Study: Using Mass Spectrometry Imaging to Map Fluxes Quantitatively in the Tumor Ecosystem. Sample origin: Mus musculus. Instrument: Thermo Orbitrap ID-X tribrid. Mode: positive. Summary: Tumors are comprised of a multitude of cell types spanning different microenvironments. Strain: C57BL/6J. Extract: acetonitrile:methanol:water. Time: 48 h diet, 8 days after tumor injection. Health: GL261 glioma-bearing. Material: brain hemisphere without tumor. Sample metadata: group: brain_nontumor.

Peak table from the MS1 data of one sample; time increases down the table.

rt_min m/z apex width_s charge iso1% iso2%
5.90 179.048 3.2e3 21 - - -
5.94 170.057 1.5e4 10 - - -
5.94 82.048 4.4e3 12 - - -
5.94 215.102 4.3e3 8 - - -
5.97 773.078 4.4e4 9 - - -
5.97 398.033 3.1e4 11 - - -
6.00 245.080 4.0e4 9 - - -
6.00 495.110 4.0e4 11 - - -
6.00 194.085 3.8e4 13 - - -
6.00 637.136 3.7e4 7 - - -
6.00 174.087 3.3e4 6 - - -
6.00 144.066 2.9e4 7 - - -
6.00 745.139 2.2e4 7 - - -
6.00 620.124 2.2e4 11 - - -
6.00 495.067 1.9e4 11 - - -
6.00 121.086 1.3e4 17 - - -
6.00 198.123 7.3e3 7 - - -
6.00 90.021 6.4e3 9 - - -
6.03 108.010 4.1e4 12 - - -
6.03 136.059 2.7e4 7 - - -
6.03 158.154 1.4e4 20 - - -
6.03 90.091 1.4e4 11 - - -
6.06 751.095 4.8e4 9 - - -
6.06 87.017 4.5e4 9 - - -
6.06 127.019 4.0e4 10 - - -
6.06 541.148 3.2e4 7 - - -
6.06 127.024 3.1e4 13 - - -
6.09 628.077 5.1e4 9 - - -
6.09 378.047 4.7e4 7 - - -
6.09 241.130 4.6e4 10 - - -
6.09 336.088 4.1e4 5 - - -
6.09 262.103 3.9e4 12 - - -
6.09 361.088 3.8e4 9 - - -
6.09 370.052 3.8e4 11 - - -
6.09 251.031 3.4e4 7 - - -
6.09 820.148 3.0e4 7 - - -
6.09 753.091 2.9e4 9 - - -
6.09 252.035 2.2e4 12 - - -
6.14 132.055 4.6e4 7 - - -
6.26 131.622 4.0e4 12 - - -
6.26 131.624 3.6e4 12 - - -
6.29 123.055 3.9e4 16 - - -
6.32 343.164 5.2e4 12 - - -
6.32 93.040 1.8e4 11 - - -
6.37 85.028 2.4e4 5 - - -
6.40 212.092 4.3e4 12 - - -
6.46 131.047 3.7e4 9 - - -
6.49 315.128 2.2e4 12 - - -
6.49 225.054 1.6e4 12 - - -
6.49 158.154 1.1e4 10 - - -
6.52 151.048 3.5e4 7 - - -
6.52 367.150 2.4e4 10 - - -
6.52 152.032 2.2e4 7 - - -
6.52 191.040 1.6e4 10 - - -
6.52 352.124 1.4e4 9 - - -
6.55 194.084 3.0e4 14 - - -
6.55 104.037 2.8e4 12 - - -
6.55 330.142 1.9e4 5 - - -
6.55 86.096 1.7e4 7 - - -
6.55 190.107 1.3e4 16 - - -
6.55 87.056 1.1e4 9 - - -
6.58 427.106 3.5e4 7 - - -
6.58 130.159 3.3e4 25 - - -
6.58 158.043 2.6e4 16 - - -
6.58 185.070 1.7e4 7 - - -
6.58 362.010 1.6e4 12 - - -
6.58 176.971 1.4e4 16 - - -
6.58 323.002 1.1e4 10 - - -
6.61 105.068 2.9e4 9 - - -
6.61 250.140 2.1e4 7 - - -
6.61 87.057 1.4e4 9 - - -
6.61 322.017 8.4e3 14 - - -
6.61 88.050 6.7e3 11 - - -
6.61 104.061 6.4e3 9 - - -
6.64 80.050 5.1e4 9 - - -
6.64 146.980 3.8e4 7 - - -
6.64 279.119 3.5e4 9 - - -
6.64 105.045 3.5e4 14 - - -
6.64 184.068 3.2e4 20 - - -
6.64 381.104 3.2e4 12 - - -
6.64 98.984 2.5e4 7 - - -
6.64 340.028 2.4e4 20 - - -
6.64 284.033 2.2e4 10 - - -
6.64 403.085 1.7e4 14 - - -
6.64 139.988 1.4e4 11 - - -
6.64 373.085 1.2e4 9 - - -
6.64 263.050 1.1e4 24 - - -
6.64 114.091 9.8e3 21 - - -
6.64 74.096 7.1e3 9 - - -
6.66 220.019 3.3e4 12 - - -
6.66 194.084 2.9e4 7 - - -
6.66 93.040 2.0e4 16 - - -
6.66 395.067 1.8e4 10 - - -
6.66 365.013 1.4e4 10 - - -
6.66 222.029 1.3e4 10 - - -
6.66 275.052 1.3e4 9 - - -
6.66 276.014 6.4e3 7 - - -
6.72 104.037 2.8e4 118 - - -
6.72 116.143 2.7e4 7 - - -
6.72 127.073 2.6e4 12 - - -
